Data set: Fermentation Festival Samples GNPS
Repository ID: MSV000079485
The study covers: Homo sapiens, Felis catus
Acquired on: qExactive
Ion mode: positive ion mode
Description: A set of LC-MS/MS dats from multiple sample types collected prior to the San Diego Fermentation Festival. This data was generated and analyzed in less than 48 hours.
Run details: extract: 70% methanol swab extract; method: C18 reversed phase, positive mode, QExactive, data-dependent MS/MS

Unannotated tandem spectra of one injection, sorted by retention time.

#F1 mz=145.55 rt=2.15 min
M/Z | 104.0089 | 118.0652 | 120.0441 | 121.9662 | 122.0193 | 125.0359 | 143.0014
Relative intensity | 54 | 179 | 54 | 42 | 1000 | 43 | 88

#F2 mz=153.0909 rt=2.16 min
M/Z | 107.0492 | 107.0858 | 109.0651 | 109.1013 | 111.0441 | 111.0806 | 111.9685 | 117.0701 | 121.0285 | 125.0598 | 125.0961 | 135.0804 | 135.1168 | 153.0909
Relative intensity | 72 | 710 | 201 | 171 | 144 | 277 | 52 | 77 | 239 | 139 | 275 | 537 | 187 | 1000

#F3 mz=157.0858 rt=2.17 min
M/Z | 111.0807 | 115.9643 | 121.0647 | 129.0912 | 139.0750 | 139.1116 | 157.0850
Relative intensity | 1000 | 41 | 202 | 53 | 189 | 44 | 311

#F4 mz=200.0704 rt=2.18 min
M/Z | 128.9506 | 141.0498 | 172.0757 | 176.9328 | 176.9802 | 182.1171 | 194.9435 | 200.0703
Relative intensity | 59 | 77 | 16 | 42 | 47 | 35 | 387 | 1000

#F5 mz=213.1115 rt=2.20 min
M/Z | 105.0705 | 107.0490 | 107.0856 | 109.0651 | 109.1015 | 111.0806 | 119.0855 | 121.0650 | 121.1013 | 123.0805 | 125.0960 | 129.0909 | 131.0857 | 135.0801 | 135.1168 | 137.0956 | 139.0388 | 139.0751 | 140.1441 | 149.0961 | 149.1325 | 153.0908 | 155.1059 | 157.0862 | 159.0804 | 159.1170 | 167.0695 | 167.0815 | 167.1062 | 175.0964 | 177.0906 | 177.1279 | 185.1649 | 195.1028 | 195.1384 | 213.1111
Relative intensity | 26 | 28 | 170 | 66 | 33 | 265 | 66 | 62 | 260 | 31 | 100 | 55 | 131 | 85 | 92 | 105 | 31 | 111 | 52 | 229 | 28 | 90 | 33 | 255 | 27 | 66 | 61 | 152 | 195 | 260 | 103 | 75 | 34 | 125 | 75 | 1000

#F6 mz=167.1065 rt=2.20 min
M/Z | 102.9708 | 105.0338 | 105.0701 | 107.0858 | 109.0650 | 111.0556 | 121.0650 | 121.1013 | 123.0807 | 125.0599 | 125.0711 | 125.0962 | 131.0856 | 139.0751 | 139.1114 | 143.9751 | 149.0234 | 149.0595 | 149.0960 | 149.1326 | 167.1060
Relative intensity | 63 | 1000 | 56 | 352 | 155 | 57 | 108 | 408 | 56 | 58 | 130 | 106 | 115 | 61 | 59 | 87 | 107 | 116 | 274 | 69 | 310

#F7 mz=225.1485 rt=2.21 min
M/Z | 101.0601 | 105.0702 | 107.0492 | 107.0859 | 109.0649 | 109.1015 | 111.0807 | 119.0858 | 121.0648 | 121.1013 | 123.0805 | 125.0598 | 125.0962 | 127.0754 | 131.0857 | 133.1013 | 135.0804 | 137.0960 | 139.0756 | 143.1060 | 145.1008 | 147.0803 | 147.1167 | 149.0960 | 161.0958 | 161.1325 | 165.0910 | 165.1274 | 167.1065 | 171.1167 | 179.1063 | 179.1424 | 189.0914 | 189.1271 | 207.1012 | 207.1376
Relative intensity | 122 | 160 | 53 | 207 | 169 | 94 | 264 | 278 | 73 | 231 | 432 | 83 | 165 | 61 | 72 | 90 | 137 | 219 | 105 | 52 | 59 | 96 | 210 | 610 | 198 | 180 | 105 | 229 | 212 | 68 | 196 | 112 | 133 | 289 | 118 | 1000

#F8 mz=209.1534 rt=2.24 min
M/Z | 105.0701 | 107.0858 | 109.0651 | 109.1014 | 111.0807 | 119.0856 | 121.0650 | 121.1013 | 123.0805 | 123.1168 | 125.0599 | 125.0961 | 127.0751 | 127.1117 | 131.0854 | 133.1011 | 135.0805 | 135.1166 | 145.1011 | 149.0596 | 149.0959 | 149.1323 | 151.0755 | 151.1116 | 153.0908 | 163.0751 | 163.1113 | 167.1431 | 173.1322 | 177.0543 | 181.0854 | 181.1337 | 191.0696 | 191.1057 | 191.1427 | 209.1529
Relative intensity | 117 | 165 | 186 | 207 | 122 | 112 | 105 | 179 | 1000 | 92 | 46 | 310 | 50 | 74 | 161 | 359 | 189 | 51 | 104 | 133 | 137 | 165 | 77 | 731 | 123 | 57 | 67 | 115 | 173 | 134 | 46 | 51 | 89 | 82 | 158 | 248

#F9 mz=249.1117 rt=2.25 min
M/Z | 121.1012 | 128.0621 | 129.0177 | 129.0700 | 131.0854 | 133.0647 | 141.0698 | 143.0854 | 144.0566 | 145.0643 | 149.0956 | 157.0647 | 157.0855 | 159.0803 | 161.0959 | 167.1063 | 170.0717 | 171.0801 | 173.0595 | 175.0743 | 175.0860 | 175.0966 | 187.0752 | 189.0907 | 198.0672 | 199.0753 | 203.0700 | 204.0780 | 205.0866 | 213.1113 | 216.0775 | 218.0932 | 219.1006 | 221.1160 | 231.1010 | 249.1115
Relative intensity | 20 | 22 | 14 | 59 | 87 | 15 | 21 | 31 | 16 | 27 | 14 | 56 | 16 | 237 | 115 | 15 | 19 | 47 | 27 | 15 | 14 | 17 | 247 | 137 | 16 | 38 | 14 | 116 | 15 | 23 | 40 | 14 | 19 | 49 | 109 | 1000

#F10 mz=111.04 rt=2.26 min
M/Z | 103.6298
Relative intensity | 1000

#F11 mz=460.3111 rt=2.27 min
M/Z | 133.0859 | 177.1118
Relative intensity | 1000 | 200

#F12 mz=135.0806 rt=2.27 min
M/Z | 105.0699 | 107.0496 | 107.0858 | 117.0701 | 135.0804
Relative intensity | 101 | 205 | 1000 | 113 | 780

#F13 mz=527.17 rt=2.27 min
M/Z | 153.0546 | 155.0702 | 181.0494 | 185.0803 | 199.0600 | 233.0782 | 317.0838 | 325.0915 | 527.1727
Relative intensity | 52 | 46 | 1000 | 163 | 50 | 58 | 555 | 53 | 621

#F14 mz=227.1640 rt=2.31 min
M/Z | 105.0701 | 107.0858 | 109.0650 | 109.1014 | 111.0806 | 116.9662 | 119.0855 | 121.1013 | 123.0805 | 123.1169 | 125.0962 | 127.0754 | 127.1118 | 131.0855 | 133.1012 | 135.0804 | 135.1169 | 137.0959 | 139.1115 | 141.0911 | 145.1011 | 149.0961 | 149.1324 | 151.0755 | 151.1116 | 153.0908 | 163.1117 | 165.0543 | 167.1430 | 169.1220 | 173.1324 | 189.1117 | 191.1064 | 191.1428 | 209.1170 | 209.1536
Relative intensity | 94 | 203 | 113 | 1000 | 74 | 78 | 103 | 202 | 613 | 100 | 340 | 145 | 344 | 82 | 278 | 124 | 54 | 69 | 78 | 69 | 61 | 82 | 218 | 70 | 772 | 113 | 74 | 68 | 120 | 118 | 241 | 85 | 65 | 266 | 66 | 487

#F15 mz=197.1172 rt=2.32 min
M/Z | 105.0704 | 107.0494 | 107.0858 | 109.0286 | 109.0651 | 109.1014 | 111.0809 | 119.0857 | 121.0651 | 121.1015 | 123.0443 | 123.0806 | 123.1167 | 127.1117 | 129.0652 | 133.1011 | 135.0801 | 135.1167 | 137.0600 | 137.0962 | 139.1109 | 140.0469 | 143.0853 | 151.0751 | 151.0945 | 151.1117 | 153.0913 | 155.0703 | 155.1066 | 161.0960 | 161.1325 | 169.1060 | 169.1335 | 179.0709 | 179.1066 | 179.1423
Relative intensity | 235 | 146 | 331 | 44 | 361 | 435 | 128 | 325 | 108 | 77 | 124 | 203 | 198 | 46 | 47 | 707 | 76 | 68 | 275 | 419 | 42 | 363 | 57 | 315 | 150 | 627 | 50 | 768 | 59 | 451 | 47 | 47 | 165 | 232 | 1000 | 44

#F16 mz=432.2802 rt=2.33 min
M/Z | 120.0811 | 133.0859 | 177.1120
Relative intensity | 147 | 1000 | 186

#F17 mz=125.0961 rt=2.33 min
M/Z | 107.0491 | 107.0858 | 125.0962
Relative intensity | 15 | 335 | 1000

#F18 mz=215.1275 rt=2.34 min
M/Z | 105.0700 | 107.0858 | 109.0651 | 109.1015 | 116.0531 | 119.0856 | 127.0753 | 127.1120 | 133.1013 | 137.0866 | 137.0963 | 141.0907 | 142.0660 | 149.0556 | 151.1115 | 155.1065 | 161.0954 | 169.1227 | 179.1067 | 180.0709 | 197.1170 | 197.1329 | 198.1290 | 205.0739 | 215.1254
Relative intensity | 89 | 104 | 322 | 383 | 71 | 70 | 91 | 992 | 780 | 58 | 296 | 73 | 64 | 56 | 766 | 1000 | 123 | 58 | 527 | 73 | 500 | 63 | 53 | 77 | 849

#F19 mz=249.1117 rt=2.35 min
M/Z | 115.0543 | 128.0619 | 129.0699 | 131.0855 | 133.0647 | 141.0697 | 143.0855 | 144.0569 | 145.0646 | 146.0723 | 153.0700 | 157.0646 | 159.0803 | 161.0960 | 169.0759 | 170.0726 | 171.0802 | 173.0596 | 175.0755 | 187.0752 | 189.0909 | 198.0668 | 199.0752 | 203.0700 | 204.0780 | 205.0861 | 206.0938 | 216.0779 | 217.0859 | 219.1013 | 221.0834 | 221.1170 | 231.1012 | 234.0881 | 249.1118
Relative intensity | 16 | 23 | 66 | 105 | 19 | 22 | 31 | 24 | 28 | 11 | 12 | 65 | 269 | 90 | 13 | 20 | 55 | 28 | 19 | 256 | 135 | 14 | 41 | 14 | 127 | 16 | 15 | 45 | 13 | 27 | 15 | 47 | 108 | 13 | 1000

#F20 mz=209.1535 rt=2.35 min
M/Z | 105.0702 | 107.0857 | 109.0650 | 109.1015 | 111.0807 | 119.0857 | 121.0649 | 121.1014 | 123.0806 | 123.1167 | 125.0962 | 127.0753 | 127.1119 | 131.0854 | 133.1012 | 135.0804 | 135.1168 | 145.1011 | 147.1166 | 149.0597 | 149.0960 | 149.1323 | 151.0755 | 151.1116 | 153.0909 | 163.0750 | 163.1115 | 163.1481 | 167.1429 | 173.1323 | 177.0543 | 181.1337 | 191.0701 | 191.1053 | 191.1428 | 209.1529
Relative intensity | 146 | 242 | 347 | 250 | 104 | 175 | 136 | 182 | 1000 | 92 | 290 | 116 | 76 | 157 | 416 | 190 | 53 | 128 | 48 | 210 | 163 | 167 | 272 | 861 | 171 | 75 | 119 | 63 | 56 | 237 | 174 | 86 | 113 | 126 | 171 | 323

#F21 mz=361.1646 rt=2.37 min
M/Z | 137.0600 | 161.0596 | 161.0955 | 163.0752 | 167.0702 | 181.0493 | 181.0857 | 189.0909 | 193.0858
Relative intensity | 66 | 109 | 74 | 1000 | 253 | 56 | 100 | 423 | 621

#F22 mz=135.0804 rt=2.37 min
M/Z | 105.0704 | 107.0495 | 107.0858 | 109.0651 | 117.0700 | 135.0805
Relative intensity | 103 | 158 | 807 | 56 | 163 | 1000

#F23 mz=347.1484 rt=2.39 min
M/Z | 107.0495 | 109.0651 | 121.0650 | 123.0442 | 129.0701 | 137.0597 | 147.0440 | 147.0803 | 149.0598 | 151.0388 | 151.0754 | 153.0545 | 157.0651 | 161.0596 | 163.0755 | 167.0702 | 175.0754 | 179.0690 | 180.0781 | 181.0853 | 223.0751 | 243.1005 | 251.0712 | 251.1053 | 253.0844 | 266.1468 | 269.0802 | 271.0967 | 283.0961 | 288.0997 | 288.1708 | 297.1123 | 299.0900 | 301.1074 | 329.0158 | 347.1455
Relative intensity | 232 | 102 | 218 | 197 | 96 | 232 | 575 | 202 | 282 | 113 | 96 | 86 | 111 | 100 | 187 | 1000 | 901 | 84 | 118 | 772 | 101 | 226 | 95 | 80 | 74 | 99 | 250 | 237 | 116 | 70 | 83 | 72 | 94 | 370 | 196 | 413

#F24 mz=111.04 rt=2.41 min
M/Z | 111.0442 | 111.0807
Relative intensity | 461 | 1000

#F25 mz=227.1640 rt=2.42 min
M/Z | 105.0703 | 107.0858 | 109.1015 | 111.0806 | 119.0856 | 121.1013 | 123.0806 | 123.1168 | 125.0962 | 127.0756 | 127.1118 | 131.0858 | 133.1012 | 135.0804 | 135.1166 | 137.0958 | 139.1117 | 145.1011 | 149.0962 | 149.1324 | 151.1116 | 153.0908 | 163.1118 | 167.1065 | 167.1430 | 169.1220 | 173.1324 | 189.1124 | 191.1429 | 209.1537
Relative intensity | 59 | 182 | 1000 | 45 | 90 | 164 | 479 | 73 | 337 | 98 | 316 | 59 | 202 | 116 | 43 | 56 | 54 | 45 | 53 | 213 | 671 | 77 | 54 | 45 | 104 | 118 | 193 | 65 | 214 | 424

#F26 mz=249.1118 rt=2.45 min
M/Z | 128.0622 | 129.0700 | 131.0858 | 143.0854 | 144.0567 | 145.0646 | 157.0644 | 159.0803 | 161.0961 | 170.0729 | 171.0799 | 173.0595 | 175.0751 | 187.0752 | 189.0907 | 199.0751 | 204.0778 | 216.0777 | 219.1013 | 221.1174 | 231.1012 | 234.0876 | 249.1117
Relative intensity | 12 | 52 | 98 | 25 | 13 | 33 | 67 | 245 | 91 | 14 | 50 | 26 | 11 | 264 | 146 | 43 | 147 | 39 | 15 | 58 | 102 | 12 | 1000

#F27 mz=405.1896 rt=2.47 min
M/Z | 107.0493 | 131.0494 | 133.0646 | 151.0758 | 161.0596 | 163.0751 | 167.0701 | 181.0854 | 193.0858 | 405.1873
Relative intensity | 45 | 61 | 44 | 41 | 96 | 165 | 1000 | 70 | 242 | 159

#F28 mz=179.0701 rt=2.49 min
M/Z | 105.0338 | 105.0701 | 111.0442 | 119.0492 | 119.0856 | 123.0442 | 133.0647 | 133.1012 | 137.0594 | 137.0959 | 146.0356 | 147.0439 | 151.0749 | 151.1118 | 161.0595 | 161.0956 | 179.0702
Relative intensity | 236 | 142 | 44 | 256 | 60 | 53 | 224 | 139 | 47 | 41 | 40 | 1000 | 61 | 41 | 678 | 79 | 876

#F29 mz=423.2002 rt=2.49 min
M/Z | 107.0493 | 161.0595 | 163.0750 | 167.0701 | 181.0855 | 193.0858 | 405.1883 | 423.1968
Relative intensity | 44 | 89 | 139 | 1000 | 55 | 216 | 51 | 404

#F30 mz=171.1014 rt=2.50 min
M/Z | 101.0964 | 107.0858 | 111.0807 | 117.0698 | 125.0962 | 135.0803 | 153.0909 | 171.1007
Relative intensity | 63 | 689 | 95 | 49 | 1000 | 102 | 64 | 42

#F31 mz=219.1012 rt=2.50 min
M/Z | 105.0338 | 109.1014 | 119.0854 | 129.0698 | 131.0856 | 141.0698 | 143.0352 | 149.0598 | 155.1064 | 157.0645 | 158.0728 | 159.0803 | 163.0275 | 169.0645 | 173.1171 | 174.0673 | 175.0749 | 186.0668 | 189.0908 | 191.1062 | 195.9430 | 201.0907 | 219.1005
Relative intensity | 398 | 291 | 48 | 98 | 225 | 114 | 44 | 56 | 255 | 139 | 61 | 285 | 193 | 122 | 342 | 297 | 96 | 66 | 1000 | 101 | 70 | 414 | 948

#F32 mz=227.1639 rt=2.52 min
M/Z | 105.0701 | 107.0858 | 109.1014 | 119.0855 | 121.1012 | 123.0805 | 123.1168 | 125.0961 | 127.0754 | 127.1117 | 131.0854 | 133.1011 | 135.0803 | 137.0959 | 149.1324 | 151.1116 | 153.0908 | 167.1429 | 169.1222 | 173.1323 | 191.1428 | 209.1533
Relative intensity | 48 | 107 | 1000 | 51 | 108 | 336 | 57 | 146 | 84 | 317 | 43 | 159 | 55 | 48 | 163 | 564 | 51 | 86 | 116 | 139 | 179 | 300

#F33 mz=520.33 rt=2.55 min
M/Z | 133.0860 | 177.1116
Relative intensity | 1000 | 192

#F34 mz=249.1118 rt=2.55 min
M/Z | 117.0702 | 128.0620 | 129.0699 | 131.0855 | 133.0649 | 141.0698 | 143.0854 | 144.0567 | 145.0647 | 153.0696 | 157.0646 | 159.0803 | 161.0959 | 169.0760 | 170.0726 | 171.0800 | 173.0594 | 174.0674 | 175.0751 | 187.0752 | 189.0907 | 190.0628 | 198.0674 | 199.0748 | 203.0731 | 204.0780 | 205.0858 | 216.0778 | 217.0858 | 218.0938 | 219.1011 | 221.0842 | 221.1167 | 231.1012 | 234.0885 | 249.1117
Relative intensity | 11 | 27 | 67 | 112 | 19 | 24 | 32 | 20 | 24 | 15 | 61 | 260 | 99 | 17 | 18 | 61 | 35 | 13 | 15 | 262 | 134 | 13 | 15 | 41 | 12 | 127 | 16 | 47 | 14 | 16 | 24 | 12 | 52 | 119 | 13 | 1000

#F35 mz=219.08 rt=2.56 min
M/Z | 105.0338 | 119.0021 | 129.0697 | 131.0856 | 143.0358 | 145.0170 | 149.0597 | 159.0804 | 163.0276 | 174.0675 | 175.0755 | 181.0386 | 189.0907 | 195.9435 | 201.0898
Relative intensity | 1000 | 47 | 47 | 79 | 94 | 78 | 136 | 105 | 451 | 101 | 67 | 83 | 332 | 55 | 138

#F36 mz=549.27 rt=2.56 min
M/Z | 127.0611 | 133.0857 | 183.1128 | 211.1077 | 226.1185 | 267.1563 | 339.1669 | 401.1029 | 519.7795
Relative intensity | 62 | 94 | 1000 | 129 | 85 | 494 | 627 | 73 | 81

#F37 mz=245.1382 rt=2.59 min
M/Z | 107.0858 | 121.1014 | 125.0961 | 135.0803 | 143.1064 | 153.0909 | 163.1118 | 171.1015 | 189.1119 | 227.0585 | 227.1275 | 245.1388
Relative intensity | 176 | 59 | 1000 | 102 | 47 | 84 | 41 | 218 | 580 | 61 | 249 | 387

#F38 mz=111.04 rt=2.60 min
M/Z | 111.0443 | 111.0807
Relative intensity | 392 | 1000

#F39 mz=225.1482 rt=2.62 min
M/Z | 107.0859 | 119.0856 | 127.0755 | 137.0960 | 147.1167 | 149.0960 | 161.0958 | 165.1271 | 189.1272 | 207.1377 | 225.1461
Relative intensity | 41 | 48 | 54 | 232 | 55 | 141 | 42 | 67 | 108 | 1000 | 71

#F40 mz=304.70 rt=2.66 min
M/Z | 102.0679 | 111.0730 | 124.0810 | 133.0859 | 165.0519 | 166.0599 | 177.1116 | 275.0597
Relative intensity | 261 | 45 | 160 | 1000 | 82 | 107 | 205 | 85
